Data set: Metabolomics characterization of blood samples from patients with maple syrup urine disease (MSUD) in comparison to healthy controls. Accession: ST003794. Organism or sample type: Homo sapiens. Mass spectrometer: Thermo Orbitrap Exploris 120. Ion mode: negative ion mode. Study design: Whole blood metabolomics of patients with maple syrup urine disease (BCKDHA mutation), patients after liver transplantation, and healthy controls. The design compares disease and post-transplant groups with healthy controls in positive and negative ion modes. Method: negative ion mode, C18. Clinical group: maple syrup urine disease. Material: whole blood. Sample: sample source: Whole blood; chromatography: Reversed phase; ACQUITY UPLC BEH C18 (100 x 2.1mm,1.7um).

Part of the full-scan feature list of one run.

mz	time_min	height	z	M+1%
376.9635	0.60	1.0e5	-	-
212.9267	0.60	1.0e5	-	-
435.0313	0.60	5.0e4	-	-
295.1035	0.61	3.5e5	-	-
310.0675	0.61	1.8e5	-	-
362.1093	0.61	7.3e4	-	-
392.0706	0.61	7.0e4	-	-
277.0332	0.61	6.4e4	-	-
384.8671	0.61	6.4e4	-	-
352.8617	0.61	6.4e4	-	-
283.0782	0.61	4.6e4	-	-
210.9313	0.61	2.7e5	-	-
93.0206	0.61	2.6e5	-	-
74.9619	0.61	6.4e4	-	-
414.9560	0.62	7.8e4	-	-
256.9660	0.62	7.5e4	-	-
116.0434	0.62	7.4e4	-	-
213.0171	0.62	6.1e4	-	-
430.9301	0.62	5.2e4	-	-
156.9875	0.62	1.1e5	-	-
181.9660	0.62	5.4e4	-	-
113.0244	0.63	3.6e5	-	-
114.9803	0.63	5.8e4	-	-
334.9485	0.63	5.6e4	-	-
201.0575	0.63	5.3e4	-	-
271.0010	0.63	4.8e4	-	-
99.0063	0.63	2.7e5	-	-
171.9469	0.63	1.8e5	-	-
212.9284	0.63	6.8e4	-	-
254.8847	0.63	5.9e4	-	-
163.8403	0.63	5.5e4	-	-
366.1089	0.64	3.0e5	-	-
333.9508	0.64	2.1e5	-	-
316.9790	0.64	1.4e5	-	-
213.9263	0.64	1.3e5	-	-
278.9291	0.64	8.5e4	-	-
165.8374	0.64	5.4e4	-	-
212.0331	0.64	5.3e4	-	-
243.0752	0.64	4.8e4	-	-
332.9530	0.64	1.8e5	-	-
415.9538	0.64	7.2e4	-	-
319.9351	0.64	6.9e4	-	-
431.9276	0.64	6.6e4	-	-
215.0519	0.64	5.9e4	-	-
189.8818	0.64	5.8e4	-	-
408.1318	0.64	4.6e4	-	-
205.9631	0.64	4.6e4	-	-
211.9292	0.65	3.7e5	-	-
303.9612	0.65	8.4e4	-	-
260.9553	0.65	5.7e4	-	-
124.0404	0.65	4.9e4	-	-
293.9325	0.65	4.9e4	-	-
171.0080	0.65	4.9e4	-	-
198.0748	0.65	5.1e5	-	-
190.0543	0.65	2.6e5	-	-
130.0842	0.65	1.1e5	-	-
262.0697	0.65	7.9e4	-	-
258.9583	0.65	7.5e4	-	-
224.0857	0.65	5.1e4	-	-
163.0400	0.65	4.8e4	-	-
125.0244	0.65	4.6e4	-	-
317.9769	0.65	1.7e5	-	-
218.1034	0.65	1.6e5	-	-
299.1380	0.65	1.4e5	-	-
130.0901	0.65	1.0e5	-	-
152.0717	0.65	8.3e4	-	-
283.1640	0.65	7.0e4	-	-
98.9668	0.65	6.6e4	-	-
264.0280	0.65	6.1e4	-	-
281.0360	0.65	5.4e4	-	-
218.0225	0.65	5.4e4	-	-
210.9829	0.65	5.2e4	-	-
177.9682	0.66	6.4e5	-	-
138.0561	0.66	4.5e5	1	11
164.0717	0.66	4.2e5	-	-
181.0506	0.66	3.3e5	1	10
373.2093	0.66	2.6e5	1	15
135.8948	0.66	2.2e5	-	-
71.0502	0.66	1.1e5	-	-
229.0578	0.66	1.0e5	-	-
119.0599	0.66	5.5e4	-	-
143.0714	0.66	5.4e4	-	-
157.9010	0.66	4.6e4	-	-
278.9814	0.66	2.6e5	-	-
173.9867	0.66	1.8e5	-	-
182.0459	0.66	1.4e5	-	-
234.9567	0.66	1.2e5	-	-
281.9712	0.66	6.6e4	-	-
259.1300	0.66	5.8e4	-	-
177.0227	0.66	5.8e4	-	-
130.0915	0.66	5.5e4	-	-
117.9287	0.67	3.2e5	-	-
254.0670	0.67	8.1e4	-	-
233.9944	0.67	5.3e4	-	-
187.0099	0.67	4.8e5	-	-
255.0875	0.67	1.8e5	1	13
130.0906	0.67	1.2e5	-	-
239.0326	0.67	5.0e4	-	-
190.0544	0.68	6.0e5	1	8
164.0717	0.68	4.7e5	1	10
306.0494	0.68	3.0e5	1	12
272.0991	0.68	1.9e5	1	7
293.0316	0.68	1.6e5	-	-
292.0337	0.68	7.7e4	-	-
258.0834	0.68	4.9e4	-	-
405.0241	0.68	4.6e4	-	-
307.0473	0.68	6.3e5	1	10
136.8917	0.68	5.3e5	-	-
230.0126	0.68	1.8e5	1	9
359.1249	0.68	1.6e5	-	-
186.0228	0.68	1.5e5	-	-
131.0714	0.68	1.4e5	-	-
378.1205	0.68	1.2e5	-	-
161.9867	0.68	7.6e4	-	-
377.1229	0.68	7.0e4	-	-
204.9812	0.68	6.5e4	-	-
246.0282	0.68	6.3e4	-	-
289.9796	0.68	5.3e4	-	-
102.9320	0.68	4.9e4	-	-
78.9189	0.69	7.4e5	-	-
114.9341	0.69	2.1e5	-	-
166.9937	0.69	1.8e5	-	-
194.9059	0.69	1.7e5	-	-
132.9002	0.69	1.0e5	-	-
137.8919	0.69	6.0e4	-	-
99.9257	0.69	5.8e4	-	-
118.9269	0.69	1.2e5	-	-
237.9164	0.69	8.6e4	-	-
283.0028	0.69	7.5e4	-	-
177.9682	0.69	7.9e5	-	-
93.0207	0.69	2.0e5	-	-
200.8589	0.69	8.4e4	-	-
89.0244	0.70	6.1e5	-	-
187.0099	0.70	4.5e5	1	7
115.0401	0.70	3.3e5	-	-
238.9128	0.70	2.9e5	-	-
217.8539	0.70	2.4e5	-	-
114.9341	0.70	2.3e5	-	-
239.9127	0.70	5.8e4	-	-
117.9287	0.70	4.9e5	-	-
120.0316	0.70	4.4e5	-	-
136.8919	0.70	4.4e5	-	-
220.9602	0.70	3.3e5	1	9
237.9715	0.70	8.3e4	-	-
142.9250	0.71	7.6e4	-	-
121.0294	0.71	6.8e4	-	-
114.9341	0.71	2.3e5	-	-
130.9442	0.71	1.4e5	-	-
159.9392	0.72	4.8e5	-	-
121.0156	0.72	1.1e5	-	-
162.9339	0.72	6.6e4	-	-
143.9157	0.72	6.0e4	-	-
203.0296	0.72	4.9e4	-	-
141.0169	0.73	7.6e5	-	-
136.8917	0.73	2.7e5	-	-
93.0207	0.73	2.2e5	-	-
114.9341	0.73	2.1e5	-	-
161.9356	0.74	2.0e5	-	-
217.8539	0.74	2.6e5	1	8
214.8594	0.74	1.2e5	-	-
160.0377	0.75	2.2e5	-	-
211.9292	0.75	9.3e4	-	-
218.8520	0.75	6.3e4	-	-
161.0456	0.75	1.4e5	-	-
100.9336	0.76	2.7e5	-	-
147.9588	0.76	1.4e5	-	-
164.0717	0.76	3.0e5	-	-
136.8917	0.76	2.2e5	-	-
80.9168	0.78	8.1e5	-	-
120.0316	0.78	4.5e5	-	-
160.0378	0.78	2.2e5	-	-
159.9392	0.79	4.3e5	-	-
114.9341	0.79	2.1e5	-	-
93.0207	0.80	2.1e5	-	-
160.0377	0.80	2.1e5	-	-
147.9588	0.80	1.3e5	-	-
130.9442	0.80	1.2e5	-	-
134.8947	0.80	5.7e5	-	-
120.0317	0.80	3.9e5	-	-
114.9341	0.81	1.9e5	-	-
80.0016	0.81	8.4e4	-	-
141.0169	0.81	7.0e5	-	-
159.9392	0.81	4.3e5	-	-
136.8917	0.82	1.8e5	-	-
117.9287	0.82	4.2e5	-	-
134.8947	0.83	5.3e5	-	-
89.0244	0.83	4.6e5	-	-
156.9909	0.83	2.4e5	-	-
66.0098	0.83	2.0e5	-	-
100.9336	0.83	3.0e5	-	-
114.9341	0.83	1.9e5	-	-
160.0377	0.84	2.2e5	-	-
176.9703	0.84	1.3e5	-	-
78.9189	0.86	7.3e5	-	-
93.0207	0.86	2.2e5	-	-
156.9909	0.86	2.1e5	-	-
141.0169	0.87	6.7e5	-	-
134.8947	0.87	4.5e5	-	-
121.0296	0.87	5.6e4	-	-
66.0098	0.88	1.7e5	-	-
